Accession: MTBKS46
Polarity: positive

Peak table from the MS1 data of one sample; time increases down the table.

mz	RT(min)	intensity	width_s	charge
158.524	16.16	4.8e5	75	-
202.011	16.16	2.9e5	25	-
201.976	16.16	2.7e5	57	-
156.990	16.16	2.7e5	60	-
197.014	16.16	2.4e5	47	-
177.034	16.21	7.5e5	35	-
216.028	16.21	2.9e5	25	-
175.977	16.21	1.9e5	19	-
175.018	16.21	1.8e5	75	-
175.041	16.21	1.5e5	31	-
202.016	16.27	4.5e5	66	-
186.058	16.27	4.3e5	31	-
219.018	16.27	3.6e5	144	-
203.086	16.27	3.4e5	47	-
154.990	16.27	3.1e5	126	-
182.985	16.32	8.1e5	44	-
218.044	16.32	7.8e5	69	-
158.524	16.32	4.7e5	148	-
113.964	16.32	2.9e5	38	-
207.159	16.32	2.6e5	35	-
253.954	16.32	1.9e5	47	-
238.050	16.37	8.1e5	44	-
187.082	16.37	4.6e5	82	-
177.992	16.37	4.6e5	31	-
156.991	16.37	3.4e5	13	-
185.985	16.37	3.1e5	79	-
134.987	16.37	2.4e5	57	-
107.541	16.37	2.1e5	41	-
113.060	16.37	1.8e5	38	-
169.045	16.37	1.4e5	25	-
170.032	16.42	5.1e5	107	-
177.992	16.42	3.0e5	41	-
100.510	16.42	2.5e5	35	-
236.034	16.48	6.7e5	41	-
186.058	16.48	4.0e5	35	-
337.975	16.48	2.8e5	60	-
252.102	16.48	2.5e5	173	-
178.991	16.48	2.1e5	25	-
174.006	16.48	1.7e5	28	-
155.995	16.48	1.6e5	16	-
202.016	16.53	4.5e5	25	-
199.013	16.53	2.9e5	25	-
241.884	16.53	2.4e5	60	-
170.066	16.53	1.8e5	22	-
145.560	16.58	5.2e5	13	-
159.969	16.58	4.9e5	50	-
174.034	16.58	4.6e5	53	-
225.091	16.58	2.9e5	31	-
145.966	16.58	2.0e5	135	-
207.159	16.63	2.7e5	28	-
433.331	16.63	2.5e5	47	-
114.984	16.63	1.9e5	47	-
157.084	16.63	1.8e5	13	-
179.000	16.63	1.6e5	50	-
203.971	16.63	1.5e5	44	-
128.951	16.63	1.5e5	44	-
219.027	16.69	4.8e5	28	-
200.000	16.69	3.9e5	44	-
168.051	16.69	3.7e5	35	-
143.959	16.69	2.6e5	144	-
203.081	16.69	2.5e5	44	-
199.975	16.69	2.0e5	50	-
158.986	16.69	1.8e5	28	-
255.970	16.74	4.3e5	38	-
215.128	16.74	4.0e5	16	-
391.284	16.74	3.1e5	207	-
159.026	16.74	2.1e5	41	-
186.981	16.79	4.5e5	47	-
197.014	16.79	3.2e5	82	-
111.020	16.79	3.1e5	50	-
159.969	16.79	2.2e5	94	-
179.062	16.79	1.9e5	50	-
196.006	16.79	1.6e5	53	-
202.077	16.84	7.3e5	16	-
179.559	16.84	1.8e5	50	-
146.063	16.84	1.5e5	35	-
450.379	16.89	7.0e5	9	-
234.019	16.89	2.5e5	41	-
113.964	16.95	4.1e5	60	-
178.991	16.95	2.4e5	25	-
176.984	16.95	2.4e5	135	-
145.954	16.95	1.9e5	31	-
202.016	17.00	5.8e5	38	-
203.000	17.00	2.8e5	69	-
174.006	17.00	2.4e5	25	-
140.996	17.00	1.9e5	53	-
159.969	17.05	4.4e5	72	-
158.974	17.05	4.4e5	35	-
202.011	17.05	3.6e5	35	-
156.010	17.05	3.0e5	63	-
175.977	17.05	2.9e5	41	-
1494.867	17.05	1.8e5	22	-
127.024	17.05	1.6e5	28	-
1499.124	17.05	1.5e5	41	-
177.034	17.10	7.3e5	35	-
187.081	17.10	4.3e5	66	-
177.992	17.10	4.0e5	69	-
216.028	17.10	3.1e5	31	-
174.034	17.16	5.6e5	53	-
225.091	17.16	3.1e5	38	-
255.970	17.21	5.6e5	75	-
154.990	17.21	3.4e5	63	-
203.085	17.21	2.6e5	122	-
174.021	17.21	2.5e5	88	-
275.164	17.21	2.4e5	25	-
150.021	17.21	1.6e5	38	-
186.981	17.26	5.0e5	19	-
110.020	17.26	4.2e5	107	-
379.014	17.26	3.9e5	368	-
202.012	17.26	3.2e5	19	-
149.519	17.26	2.8e5	31	-
130.979	17.26	2.6e5	79	-
135.945	17.26	2.2e5	107	-
143.959	17.26	2.0e5	69	-
250.467	17.26	1.9e5	35	-
221.043	17.31	6.6e5	22	-
236.034	17.31	5.8e5	41	-
101.149	17.31	4.4e5	22	-
156.011	17.31	3.9e5	60	-
199.013	17.31	3.2e5	38	-
188.067	17.31	2.8e5	119	-
227.016	17.31	2.0e5	57	-
135.101	17.31	1.9e5	82	-
114.984	17.31	1.8e5	25	-
182.984	17.37	7.6e5	19	-
186.058	17.37	3.3e5	60	-
178.991	17.37	2.7e5	38	-
211.092	17.37	2.4e5	166	-
229.141	17.37	2.1e5	31	-
155.003	17.37	1.7e5	28	-
217.990	17.42	2.5e5	13	-
203.000	17.42	2.4e5	16	-
145.954	17.42	1.4e5	50	-
220.042	17.42	1.4e5	28	-
203.081	17.47	3.5e5	25	-
174.021	17.47	2.0e5	16	-
236.034	17.52	5.2e5	22	-
156.991	17.52	4.0e5	79	-
216.028	17.52	3.9e5	107	-
200.000	17.52	3.3e5	38	-
238.049	17.52	2.7e5	50	-
175.018	17.52	1.5e5	19	-
270.022	17.58	5.8e5	28	-
121.020	17.58	1.6e5	22	-
218.044	17.63	6.4e5	69	-
288.032	17.63	4.5e5	13	-
202.016	17.63	4.5e5	57	-
113.964	17.63	3.6e5	25	-
158.524	17.63	3.5e5	72	-
158.525	17.63	3.3e5	53	-
202.011	17.63	2.4e5	41	-
159.026	17.63	2.2e5	19	-
229.097	17.63	2.0e5	50	-
177.034	17.68	6.7e5	16	-
100.510	17.68	2.6e5	104	-
144.958	17.68	2.6e5	63	-
176.984	17.68	2.6e5	31	-
253.954	17.68	2.4e5	97	-
145.966	17.68	2.1e5	85	-
186.981	17.73	4.2e5	22	-
205.016	17.73	3.4e5	85	-
157.083	17.73	2.2e5	35	-
252.102	17.73	2.2e5	38	-
391.284	17.78	3.1e5	44	-
149.519	17.78	2.8e5	47	-
433.331	17.78	2.6e5	35	-
113.060	17.78	2.4e5	110	-
288.032	17.84	4.5e5	16	-
186.058	17.84	3.7e5	31	-
175.977	17.84	2.7e5	22	-
168.051	17.84	2.5e5	47	-
388.121	17.84	2.5e5	110	-
137.964	17.84	1.6e5	31	-
156.990	17.89	3.0e5	110	-
293.175	17.89	3.0e5	188	-
298.017	17.89	2.7e5	258	-
114.984	17.89	2.6e5	41	-
174.021	17.89	2.5e5	47	-
113.963	17.89	2.4e5	72	-
156.990	17.89	2.3e5	47	-
158.974	17.94	4.0e5	113	-
219.027	17.94	3.5e5	22	-
155.003	17.94	3.4e5	97	-
168.051	17.94	2.2e5	50	-
189.097	17.94	1.5e5	25	-
112.018	17.94	1.4e5	66	-
236.034	17.99	7.9e5	44	-
185.985	17.99	4.4e5	85	-
158.154	17.99	4.1e5	16	-
199.013	17.99	3.7e5	50	-
143.959	17.99	3.3e5	94	-
228.194	17.99	2.6e5	22	-
187.133	17.99	2.1e5	31	-
228.196	18.05	6.6e5	16	-
187.082	18.05	3.9e5	53	-
156.990	18.05	2.9e5	88	-
225.091	18.05	2.6e5	72	-
178.991	18.05	2.6e5	60	-
177.992	18.05	2.4e5	35	-
172.977	18.05	1.4e5	28	-
113.964	18.10	3.4e5	25	-
149.519	18.10	3.2e5	25	-
158.153	18.10	2.4e5	16	-
160.985	18.10	2.2e5	22	-
121.122	18.10	2.2e5	19	-
199.975	18.10	1.6e5	44	-
169.045	18.10	1.5e5	31	-
157.083	18.15	3.6e5	75	-
234.018	18.15	3.5e5	63	-
188.067	18.15	2.8e5	35	-
111.020	18.15	2.7e5	75	-
172.005	18.15	2.6e5	119	-
286.016	18.15	2.0e5	13	-
159.026	18.15	2.0e5	47	-
175.018	18.15	1.7e5	31	-
155.107	18.15	1.6e5	35	-
170.033	18.20	5.4e5	78	-
170.032	18.20	4.2e5	60	-
203.000	18.20	3.5e5	28	-
171.099	18.20	2.3e5	69	-
135.945	18.20	1.9e5	28	-
182.190	18.20	1.7e5	31	-
145.954	18.20	1.6e5	22	-
121.122	18.20	1.5e5	25	-
185.985	18.26	4.1e5	19	-
201.976	18.26	3.1e5	72	-
197.014	18.26	2.2e5	44	-
176.984	18.26	1.8e5	19	-
159.969	18.31	5.3e5	72	-
145.558	18.31	2.7e5	60	-
170.534	18.31	2.2e5	63	-
170.534	18.31	2.2e5	75	-
174.021	18.31	2.1e5	38	-
168.051	18.31	2.1e5	50	-
288.032	18.36	4.9e5	13	-
154.990	18.36	4.0e5	31	-
502.418	18.36	2.8e5	19	-
157.083	18.36	2.0e5	97	-
191.036	18.36	1.6e5	47	-
420.319	18.41	6.0e5	223	-
177.992	18.41	3.4e5	22	-
223.062	18.41	2.3e5	16	-
175.534	18.46	5.1e5	9	-
158.027	18.46	5.1e5	9	-
176.534	18.46	3.7e5	19	-
160.990	18.46	3.2e5	88	-
158.026	18.46	2.5e5	22	-
130.979	18.46	2.1e5	50	-
175.976	18.46	2.0e5	38	-
252.971	18.46	1.9e5	16	-
1493.004	18.46	1.8e5	25	-
185.539	18.46	1.6e5	13	-
221.043	18.52	6.9e5	31	-
158.027	18.52	6.7e5	16	-
175.535	18.52	5.4e5	13	-
107.045	18.52	5.2e5	13	-
216.085	18.52	4.1e5	13	-
234.019	18.52	2.9e5	57	-
141.000	18.52	2.8e5	13	-
139.988	18.52	2.7e5	56	-
176.535	18.52	2.7e5	16	-
176.984	18.52	2.1e5	47	-
170.033	18.57	7.0e5	79	-
202.016	18.57	4.4e5	25	-
172.006	18.57	3.2e5	19	-
175.977	18.57	2.6e5	57	-
254.973	18.57	2.3e5	19	-
141.983	18.57	1.8e5	35	-
217.990	18.57	1.5e5	31	-
207.031	18.57	1.5e5	41	-
218.044	18.62	4.5e5	22	-
255.970	18.62	3.8e5	22	-
113.963	18.62	2.8e5	107	-
211.092	18.62	2.3e5	60	-
174.034	18.67	5.9e5	72	-
270.022	18.67	5.8e5	35	-
156.011	18.67	4.1e5	41	-
110.020	18.67	3.8e5	50	-
135.101	18.67	2.5e5	72	-
296.070	18.67	2.5e5	22	-
172.018	18.67	2.4e5	31	-
171.099	18.67	2.2e5	63	-
118.943	18.67	2.1e5	151	-
121.122	18.67	1.7e5	16	-
288.032	18.73	5.0e5	31	-
174.021	18.73	3.1e5	22	-
278.916	18.73	1.8e5	44	-
255.969	18.78	4.0e5	47	-
203.000	18.78	2.9e5	66	-
197.014	18.78	2.9e5	72	-
139.988	18.78	2.5e5	35	-
186.981	18.83	4.1e5	38	-
154.990	18.83	3.4e5	101	-
207.159	18.83	2.9e5	100	-
111.020	18.83	2.7e5	44	-
1492.865	18.83	1.8e5	28	-
177.992	18.88	3.8e5	50	-
186.058	18.88	3.7e5	41	-
205.016	18.88	3.1e5	72	-
149.519	18.88	3.0e5	85	-
223.064	18.88	2.7e5	53	-
158.986	18.88	1.9e5	28	-
113.976	18.88	1.4e5	22	-
174.034	18.94	6.7e5	35	-
200.000	18.94	3.3e5	69	-
156.991	18.94	3.1e5	88	-
143.959	18.94	2.8e5	75	-
141.983	18.94	1.9e5	28	-
100.510	18.99	2.5e5	97	-
201.102	18.99	2.1e5	41	-
109.012	18.99	1.9e5	47	-
178.991	19.04	2.3e5	28	-
140.996	19.04	2.2e5	31	-
275.164	19.04	2.2e5	19	-
169.045	19.04	2.1e5	22	-
161.969	19.04	2.0e5	28	-
101.149	19.09	4.5e5	88	-
187.081	19.09	3.8e5	25	-
155.003	19.09	3.4e5	57	-
150.041	19.09	2.0e5	66	-
167.530	19.09	1.9e5	22	-
135.945	19.09	1.6e5	38	-
111.020	19.14	4.6e5	28	-
202.016	19.14	3.4e5	44	-
216.028	19.14	3.1e5	19	-
172.018	19.14	2.2e5	53	-
159.026	19.14	2.0e5	19	-
236.034	19.20	5.5e5	66	-
1495.384	19.20	1.8e5	19	-
1488.950	19.20	1.6e5	22	-
144.982	19.20	1.2e5	28	-
154.990	19.25	3.8e5	50	-
159.969	19.25	3.6e5	31	-
207.159	19.25	2.9e5	79	-
252.102	19.25	2.7e5	94	-
219.026	19.25	2.2e5	22	-
168.051	19.25	2.1e5	28	-
1490.440	19.25	1.5e5	28	-
255.970	19.30	4.7e5	47	-
158.974	19.30	4.3e5	50	-
186.981	19.30	4.2e5	41	-
288.032	19.30	4.1e5	28	-
174.021	19.30	4.0e5	25	-
110.020	19.30	3.8e5	69	-
201.976	19.30	3.8e5	19	-
186.058	19.30	3.7e5	69	-
241.884	19.30	3.7e5	107	-
216.045	19.30	2.6e5	25	-
337.974	19.30	2.4e5	28	-
109.013	19.30	2.2e5	47	-
202.996	19.30	2.2e5	60	-
293.175	19.30	1.8e5	28	-
149.023	19.30	1.6e5	28	-
126.998	19.30	1.6e5	28	-
169.045	19.30	1.5e5	22	-
245.078	19.35	4.1e5	13	-
158.974	19.35	3.7e5	107	-
205.016	19.35	3.1e5	57	-
199.013	19.35	2.6e5	35	-
170.534	19.35	2.0e5	35	-
1499.454	19.35	1.5e5	25	-
176.984	19.41	3.1e5	44	-
158.525	19.46	4.4e5	69	-
159.969	19.46	3.7e5	41	-
111.020	19.46	3.3e5	104	-
168.051	19.46	2.5e5	44	-
175.977	19.46	2.2e5	75	-
140.995	19.46	1.8e5	19	-
175.018	19.46	1.6e5	60	-
170.033	19.51	5.4e5	57	-
113.964	19.51	3.5e5	79	-
253.954	19.51	2.1e5	25	-
229.097	19.51	1.8e5	22	-
160.985	19.51	1.7e5	28	-
121.020	19.51	1.6e5	44	-
1495.487	19.51	1.4e5	31	-
1495.206	19.51	1.3e5	31	-
149.519	19.56	3.5e5	132	-
128.951	19.56	1.8e5	53	-
207.031	19.56	1.8e5	50	-
270.022	19.62	4.9e5	75	-
216.028	19.62	3.2e5	35	-
391.284	19.62	3.0e5	75	-
234.018	19.62	2.8e5	25	-
121.122	19.62	1.9e5	57	-
1494.346	19.62	1.8e5	22	-
158.986	19.62	1.7e5	79	-
229.141	19.62	1.5e5	22	-
361.364	19.67	3.7e5	19	-
156.011	19.67	3.4e5	72	-
178.991	19.67	3.0e5	53	-
135.101	19.67	2.8e5	151	-
160.989	19.67	2.7e5	31	-
275.164	19.67	2.7e5	35	-
203.086	19.67	2.4e5	35	-
174.021	19.67	2.0e5	94	-
288.032	19.72	4.6e5	28	-
156.990	19.72	2.8e5	44	-
199.013	19.72	2.8e5	28	-
171.099	19.72	2.3e5	63	-
